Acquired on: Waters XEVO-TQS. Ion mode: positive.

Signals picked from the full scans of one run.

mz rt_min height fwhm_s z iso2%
221.803 9.74 7.2e6 14 - -
222.251 9.74 6.2e6 12 - -
198.622 9.74 4.9e6 29 - -
241.270 9.74 3.9e6 12 - -
221.611 9.74 3.5e6 14 - -
195.612 9.74 2.3e6 12 - -
200.671 9.74 2.0e6 14 - -
59.331 9.77 2.0e7 14 - -
59.395 9.77 1.7e7 14 - -
179.474 9.77 1.2e7 16 - -
60.420 9.77 1.0e7 14 - -
199.326 9.77 7.9e6 29 - -
56.001 9.77 5.9e6 12 - -
221.931 9.77 5.9e6 12 - -
222.059 9.77 5.8e6 12 - -
199.454 9.77 5.0e6 27 - -
60.996 9.77 4.7e6 14 - -
179.666 9.77 3.9e6 14 - -
221.675 9.77 3.8e6 12 - -
222.379 9.77 3.8e6 12 - -
155.267 9.77 2.6e6 14 - -
197.597 9.77 2.1e6 14 - -
110.695 9.77 2.0e6 16 - -
174.223 9.77 2.0e6 18 - -
241.462 9.77 1.6e6 12 - -
198.942 9.81 8.6e6 29 - -
61.188 9.81 3.1e6 14 - -
241.078 9.81 2.8e6 10 - -
175.888 9.81 2.5e6 8 - -
157.381 9.81 2.5e6 10 - -
60.356 9.84 2.1e7 14 - -
179.602 9.84 5.9e6 12 - -
55.937 9.84 5.5e6 18 - -
215.463 9.84 1.8e6 12 - -
59.459 9.87 1.2e7 14 - -
198.878 9.87 9.0e6 29 - -
60.612 9.87 3.9e6 14 - -
138.297 9.87 2.1e6 12 - -
